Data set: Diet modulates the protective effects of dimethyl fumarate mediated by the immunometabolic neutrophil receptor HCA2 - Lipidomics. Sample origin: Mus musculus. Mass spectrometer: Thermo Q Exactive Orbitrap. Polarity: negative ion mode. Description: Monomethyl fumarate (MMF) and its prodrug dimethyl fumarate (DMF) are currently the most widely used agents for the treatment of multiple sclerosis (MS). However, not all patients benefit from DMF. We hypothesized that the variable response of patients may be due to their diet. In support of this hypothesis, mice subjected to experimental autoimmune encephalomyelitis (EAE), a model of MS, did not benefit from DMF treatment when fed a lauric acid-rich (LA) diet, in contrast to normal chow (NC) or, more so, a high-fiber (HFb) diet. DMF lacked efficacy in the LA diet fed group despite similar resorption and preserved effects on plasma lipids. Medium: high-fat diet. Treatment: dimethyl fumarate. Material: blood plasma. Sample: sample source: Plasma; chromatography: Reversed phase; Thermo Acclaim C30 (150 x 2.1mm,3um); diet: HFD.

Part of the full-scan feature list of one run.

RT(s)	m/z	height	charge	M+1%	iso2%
1232	864.835	3.7e4	-	-	-
1232	820.893	3.6e4	-	-	-
1232	1461.859	3.6e4	1	73	-
1235	1189.910	1.3e5	1	78	-
1235	497.139	1.0e5	1	24	-
1235	429.151	9.3e4	-	-	-
1235	1257.895	8.2e4	1	71	-
1235	1325.883	5.4e4	1	85	-
1235	1393.870	4.6e4	1	75	-
1235	998.878	4.4e4	-	-	-
1238	1121.922	4.7e5	1	73	27
1238	362.167	1.5e5	-	-	-
1238	1163.896	1.0e5	1	76	30
1238	1033.846	6.7e4	1	79	-
1238	1231.881	6.2e4	1	67	30
1238	351.135	4.4e4	-	-	-
1238	1299.867	4.2e4	1	83	34
1238	1147.937	3.5e4	1	78	-
1240	1095.908	4.1e5	1	72	-
1240	966.851	3.1e5	1	67	24
1240	1069.890	7.6e4	1	74	30
1240	1108.934	5.1e4	-	-	-
1240	607.604	3.6e4	1	40	-
1243	951.766	4.6e4	1	65	-
1246	293.176	1.8e5	1	20	-
1246	1053.886	1.8e5	1	84	-
1246	1004.866	9.1e4	1	80	-
1246	927.767	8.4e4	-	-	-
1246	943.855	6.6e4	-	-	-
1248	361.164	7.4e5	-	-	-
1248	930.851	1.9e5	1	63	-
1248	1430.007	7.2e4	1	84	37
1251	904.836	1.2e5	1	58	29
1251	961.789	6.3e4	-	-	-
1251	1480.024	5.1e4	1	85	48
1254	520.911	8.2e5	1	10	-
1254	534.926	3.3e5	1	12	-
1254	452.923	3.1e5	1	10	-
1254	378.154	1.4e5	1	38	-
1254	316.948	1.3e5	-	-	-
1254	384.936	1.3e5	-	-	-
1254	942.851	1.1e5	-	-	-
1254	970.837	1.1e5	1	70	-
1254	1456.025	9.8e4	1	91	45
1254	633.114	8.6e4	-	-	-
1254	580.867	7.9e4	-	-	-
1254	605.889	7.6e4	-	-	-
1254	537.901	7.6e4	-	-	-
1254	701.102	7.1e4	-	-	-
1254	616.930	6.8e4	-	-	-
1254	524.898	6.6e4	-	-	-
1254	996.822	6.1e4	-	-	-
1254	742.489	5.8e4	1	52	-
1254	648.855	5.5e4	-	-	-
1254	673.877	4.6e4	-	-	-
1254	732.460	4.1e4	-	-	-
1254	1177.909	3.7e4	1	75	26
1254	393.172	3.5e4	-	-	-
1256	656.886	5.9e5	1	11	-
1256	956.867	4.5e5	1	61	-
1256	602.914	4.0e5	1	11	-
1256	724.874	3.9e5	1	10	-
1256	578.870	2.6e5	-	-	-
1256	670.902	2.6e5	1	14	-
1256	792.861	2.5e5	1	16	-
1256	510.882	2.1e5	-	-	-
1256	646.858	2.0e5	-	-	-
1256	738.890	2.0e5	-	-	-
1256	714.845	1.6e5	-	-	-
1256	860.849	1.4e5	-	-	-
1256	806.877	1.4e5	-	-	-
1256	339.201	1.1e5	1	22	-
1256	592.885	1.1e5	-	-	-
1256	782.833	1.0e5	-	-	-
1256	874.865	9.8e4	-	-	-
1256	660.873	9.2e4	-	-	-
1256	946.837	8.7e4	1	55	-
1256	728.861	7.9e4	-	-	-
1256	850.820	7.8e4	-	-	-
1256	512.879	7.7e4	-	-	-
1256	630.887	7.0e4	-	-	-
1256	1010.839	6.4e4	-	-	-
1256	684.918	6.2e4	-	-	-
1256	716.843	6.0e4	-	-	-
1256	548.942	5.9e4	-	-	-
1256	769.089	5.8e4	-	-	-
1256	698.874	5.7e4	-	-	-
1256	796.848	5.4e4	-	-	-
1256	766.862	5.3e4	-	-	-
1256	311.203	5.3e4	-	-	-
1256	564.937	5.3e4	-	-	-
1256	864.836	5.0e4	-	-	-
1256	837.077	4.9e4	-	-	-
1256	784.831	4.6e4	-	-	-
1256	918.807	4.5e4	-	-	-
1256	562.899	4.4e4	-	-	-
1256	752.905	4.4e4	-	-	-
1256	704.817	4.1e4	-	-	-
1256	636.830	3.9e4	-	-	-
1256	398.951	3.9e4	-	-	-
1256	834.849	3.7e4	-	-	-
1256	730.859	3.7e4	-	-	-
1256	700.912	3.6e4	-	-	-
1256	619.905	3.5e4	-	-	-
1256	594.883	3.5e4	-	-	-
1260	325.185	1.9e5	1	22	6
1260	1109.923	1.3e5	1	71	-
1260	311.169	1.3e5	-	-	-
1260	918.851	1.2e5	1	60	-
1260	1006.882	1.1e5	1	67	29
1260	944.866	8.5e4	1	65	-
1260	994.881	5.1e4	1	77	-
1260	621.620	4.9e4	1	49	-
1260	1083.906	4.6e4	1	71	-
1260	297.153	3.9e4	-	-	-
1262	589.593	4.7e4	-	-	-
1262	635.635	4.1e4	1	42	-
1265	1191.924	1.1e5	1	76	27
1265	1259.910	5.0e4	1	85	27
1268	1123.937	5.2e5	1	71	27
1268	1418.102	1.2e5	1	91	45
1271	932.866	3.2e5	1	62	22
1271	958.881	2.5e5	1	66	-
1271	1097.921	1.7e5	1	73	28
1273	717.583	1.2e5	1	55	-
1276	1365.975	6.2e4	1	28	-
1276	352.853	5.6e4	-	-	-
1276	366.869	4.9e4	-	-	-
1278	1465.967	6.2e4	1	35	-
1278	1565.960	5.6e4	1	36	9
1278	946.881	5.3e4	1	69	-
1278	1665.955	4.8e4	1	36	-
1278	1765.947	3.6e4	1	32	-
1281	649.651	4.9e4	1	45	12
1284	1111.937	5.0e4	1	72	28
1284	724.873	4.6e4	-	-	-
1284	429.151	4.3e4	-	-	-
1284	378.153	4.1e4	-	-	-
1284	578.869	3.9e4	-	-	-
1284	663.667	3.9e4	1	48	-
1286	1486.164	3.3e5	1	108	61
1286	960.897	1.4e5	1	62	24
1286	1554.151	6.5e4	1	92	50
1286	617.625	3.9e4	1	44	-
1300	1126.956	7.1e4	1	38	7
1300	677.683	5.3e4	1	51	12
1303	520.911	7.2e5	1	9	3
1303	602.915	3.7e5	1	9	4
1303	534.927	2.9e5	1	8	-
1303	1554.228	2.1e5	1	108	66
1303	510.882	1.8e5	-	-	-
1303	384.936	1.0e5	-	-	-
1303	315.042	1.0e5	-	-	-
1303	592.886	9.2e4	-	-	-
1303	497.139	8.1e4	1	26	-
1303	378.154	8.0e4	-	-	-
1303	633.115	7.9e4	-	-	-
1303	565.127	7.8e4	1	24	-
1303	524.898	6.6e4	-	-	-
1303	701.103	6.3e4	-	-	-
1303	429.151	6.3e4	1	21	-
1303	616.930	6.3e4	-	-	-
1303	512.879	5.8e4	-	-	-
1303	684.918	5.5e4	-	-	-
1303	548.943	4.1e4	-	-	-
1303	442.895	4.0e4	-	-	-
1303	564.938	3.8e4	-	-	-
1303	1622.217	3.6e4	1	119	77
1303	379.157	3.6e4	-	-	-
1303	676.397	3.5e4	1	41	-
1305	656.887	6.0e5	1	13	-
1305	724.875	4.4e5	1	12	-
1305	792.862	3.0e5	1	15	-
1305	670.903	2.7e5	1	15	-
1305	578.870	2.7e5	-	-	-
1305	738.890	2.5e5	-	-	-
1305	646.858	2.3e5	-	-	-
1305	714.846	1.9e5	-	-	-
1305	806.878	1.8e5	-	-	-
1305	860.850	1.7e5	1	9	-
1305	782.833	1.3e5	-	-	-
1305	928.837	1.2e5	-	-	-
1305	316.948	1.0e5	-	-	-
1305	874.866	1.0e5	-	-	-
1305	728.861	9.7e4	-	-	-
1305	580.867	9.5e4	-	-	-
1305	850.821	9.5e4	-	-	-
1305	660.874	9.4e4	-	-	-
1305	605.890	8.6e4	-	-	-
1305	942.853	7.6e4	-	-	-
1305	648.856	7.5e4	-	-	-
1305	996.825	7.4e4	-	-	-
1305	918.809	7.1e4	-	-	-
1305	537.902	6.7e4	-	-	-
1305	796.849	6.7e4	-	-	-
1305	716.843	6.2e4	-	-	-
1305	769.090	6.1e4	-	-	-
1305	864.837	5.8e4	-	-	-
1305	1010.841	5.5e4	-	-	-
1305	986.797	5.4e4	-	-	-
1305	630.887	5.4e4	-	-	-
1305	568.841	5.3e4	-	-	-
1305	752.906	5.3e4	-	-	-
1305	1064.813	5.2e4	-	-	-
1305	698.875	5.1e4	-	-	-
1305	704.818	4.8e4	-	-	-
1305	636.830	4.6e4	-	-	-
1305	784.830	4.6e4	-	-	-
1305	632.926	4.5e4	-	-	-
1305	932.825	4.4e4	-	-	-
1305	766.862	4.3e4	-	-	-
1305	820.894	4.0e4	-	-	-
1305	834.850	3.8e4	-	-	-
1305	500.854	3.7e4	-	-	-
1305	638.827	3.7e4	-	-	-
1305	1000.811	3.6e4	-	-	-
1305	1078.829	3.5e4	-	-	-
1322	497.140	8.7e4	1	25	-
1322	429.152	7.6e4	-	-	-
1322	821.500	4.0e4	-	-	-
1325	578.871	3.2e5	-	-	-
1325	646.859	2.8e5	1	13	-
1325	510.883	2.1e5	1	10	29
1325	660.874	1.3e5	-	-	-
1325	605.890	1.3e5	1	19	-
1325	592.887	1.1e5	-	-	-
1325	537.902	1.0e5	-	-	-
1325	580.868	9.4e4	-	-	-
1325	565.127	8.2e4	-	-	-
1325	633.115	7.9e4	1	27	-
1325	698.875	7.6e4	-	-	-
1325	630.888	7.1e4	-	-	-
1325	378.154	7.0e4	-	-	-
1325	524.899	6.2e4	-	-	-
1325	568.842	5.4e4	-	-	-
1325	564.938	5.4e4	-	-	-
1325	706.817	4.6e4	-	-	-
1325	662.872	4.6e4	-	-	-
1325	619.906	4.6e4	-	-	-
1325	595.862	4.0e4	-	-	-
1325	496.951	3.7e4	-	-	-
1328	728.862	1.3e5	-	-	-
1328	673.878	1.1e5	-	-	-
1328	784.832	8.7e4	-	-	-
1328	766.862	8.0e4	-	-	-
1328	837.078	7.9e4	-	-	-
1328	834.851	6.0e4	-	-	-
1328	816.555	5.6e4	1	52	-
1328	772.808	5.4e4	-	-	-
1328	768.902	5.3e4	-	-	-
1328	875.873	5.2e4	-	-	-
1328	946.841	5.2e4	-	-	-
1328	700.914	5.0e4	-	-	-
1328	687.893	5.0e4	-	-	-
1328	826.587	4.8e4	1	48	-
1328	823.870	4.7e4	-	-	-
1328	848.868	4.7e4	-	-	-
1328	836.891	4.5e4	1	47	-
1328	730.860	4.4e4	-	-	-
1328	850.905	4.4e4	-	-	-
1328	783.837	4.2e4	-	-	-
1328	916.857	3.8e4	-	-	-
1328	1027.838	3.6e4	-	-	-
1328	799.825	3.6e4	-	-	-
1331	920.807	6.4e4	-	-	-
1331	902.840	5.0e4	1	48	-
1331	690.883	4.7e4	-	-	-
1331	908.784	4.7e4	-	-	-
1331	798.848	4.3e4	-	-	-
1331	918.891	3.6e4	-	-	-
1331	1014.828	3.5e4	-	-	-
1336	932.826	1.3e5	1	19	32
1336	986.796	1.3e5	1	25	39
1336	877.841	6.7e4	1	61	-
1336	973.055	5.8e4	-	-	-
1336	782.915	4.8e4	-	-	-
1336	755.881	4.7e4	-	-	-
1336	780.879	4.3e4	-	-	-
1336	663.850	4.3e4	-	-	-
1336	959.849	3.9e4	-	-	-
1336	731.837	3.7e4	-	-	-
1336	922.797	3.5e4	-	-	-
1336	984.844	3.5e4	-	-	-
1339	714.846	3.0e5	1	15	32
1339	782.834	2.4e5	-	-	-
1339	850.822	2.1e5	1	14	35
1339	918.810	1.7e5	-	-	-
1339	796.850	1.4e5	-	-	-
1339	864.838	1.3e5	1	19	32
1339	741.865	1.1e5	1	37	-
1339	648.856	9.9e4	-	-	-
1339	809.853	9.0e4	1	47	-
1339	1000.813	9.0e4	1	26	35
1339	1054.783	8.8e4	-	-	-
1339	704.819	7.3e4	-	-	-
1339	769.090	7.2e4	1	35	-
1339	861.857	7.0e4	-	-	-
1339	905.066	6.9e4	1	38	-
1339	1068.798	6.8e4	1	33	46
1339	1122.770	6.3e4	-	-	-
1339	929.845	6.2e4	-	-	-
1339	636.831	6.0e4	-	-	-
1339	945.828	5.9e4	-	-	-
1339	632.926	5.9e4	-	-	-
1339	442.895	5.6e4	-	-	-
1339	1013.817	5.4e4	-	-	-
1339	891.859	5.2e4	-	-	-
1339	840.795	4.8e4	-	-	-
1339	970.828	4.8e4	-	-	-
1339	712.892	4.1e4	-	-	-
1339	1041.043	4.0e4	1	33	-
1339	551.918	3.7e4	-	-	-
1339	760.865	3.5e4	1	34	-
1339	594.884	3.5e4	-	-	-
1342	904.880	3.5e4	1	47	-
1347	844.587	6.7e4	1	50	38
1347	854.618	3.9e4	1	53	-
1356	872.620	3.9e4	-	-	-
1358	459.328	7.0e4	-	-	-
1378	701.103	7.2e4	-	-	-
1389	900.651	3.5e4	1	71	-
1412	964.827	3.8e4	-	-	-
1418	969.841	4.5e4	-	-	-
1421	687.431	7.8e4	-	-	-
1421	352.854	5.3e4	-	-	-
1421	650.365	4.8e4	-	-	-
1421	743.493	4.8e4	-	-	-
1421	826.586	4.4e4	-	-	-
1421	638.338	4.4e4	-	-	-
1421	722.433	4.2e4	-	-	-
1421	771.524	4.0e4	-	-	-
1421	696.399	3.7e4	-	-	-
1421	762.491	3.6e4	-	-	-
1427	840.874	4.0e4	-	-	-
1432	894.846	4.2e4	-	-	-
1432	719.862	3.5e4	-	-	-
1435	1136.787	5.4e4	-	-	-
1441	851.094	3.7e4	-	-	-
1443	971.834	3.7e4	-	-	-
1443	1098.807	3.5e4	-	-	-
1449	758.870	6.3e4	-	-	-
1456	697.889	4.0e4	-	-	-
1456	1066.807	3.6e4	-	-	-
1458	1277.082	3.5e4	-	-	-
1462	867.858	4.0e4	-	-	-
1463	1258.745	4.1e4	-	-	-
1463	753.856	3.8e4	-	-	-
1463	901.853	3.6e4	-	-	-
1468	821.843	4.2e4	-	-	-
1469	799.872	4.8e4	-	-	-
1478	1136.926	4.4e4	-	-	-
1478	1127.901	3.8e4	-	-	-
1478	1183.965	3.7e4	1	79	54
1479	1268.057	3.5e4	1	93	-
1484	1165.959	4.0e4	-	-	-
1488	1221.019	5.0e4	-	-	-
1491	935.846	4.1e4	-	-	-
1497	1190.757	6.1e4	-	-	-
1497	1192.990	5.7e4	-	-	-
1499	962.835	4.9e4	-	-	-
1499	1003.834	4.0e4	-	-	-
1502	1193.993	4.7e4	-	-	-
1502	1182.962	4.3e4	-	-	-
1502	1154.930	4.3e4	-	-	-
1502	1126.897	4.2e4	-	-	-
1503	1081.804	4.9e4	-	-	-
1503	976.850	3.6e4	-	-	-
1509	1037.829	4.0e4	-	-	-
1510	1032.814	3.9e4	-	-	-
1515	731.885	4.9e4	-	-	-
1515	1149.791	3.6e4	-	-	-
1517	1278.085	3.6e4	1	55	-
1519	826.857	5.7e4	-	-	-
1519	1249.049	4.3e4	1	93	60
1519	1222.021	4.1e4	-	-	-
1519	1030.821	3.6e4	-	-	-
1521	1164.959	5.9e4	-	-	-
1524	998.822	4.1e4	-	-	-
1525	1340.748	3.7e4	-	-	-
1528	1056.780	4.3e4	-	-	-
1542	1665.956	7.1e4	-	-	-
1542	1565.964	6.0e4	-	-	-
1542	696.398	4.8e4	-	-	-
1542	667.372	3.8e4	-	-	-
1545	1163.807	3.6e4	-	-	-
1548	1272.760	4.5e4	-	-	-
1558	702.877	4.0e4	-	-	-
1568	1155.932	3.5e4	-	-	-
1576	1465.972	5.9e4	-	-	-
1588	1137.929	3.9e4	-	-	-
1588	1269.772	3.6e4	1	61	-
1605	634.889	5.4e4	-	-	-
1605	566.901	4.0e4	-	-	-
1637	1565.964	2.2e5	-	-	-
1637	1465.971	2.1e5	-	-	-
1637	1665.958	1.9e5	-	-	-
1637	1365.976	1.5e5	-	-	-
1637	1265.984	5.8e4	-	-	-
1641	702.878	3.7e4	-	-	-
1691	1051.779	3.4e4	-	-	-
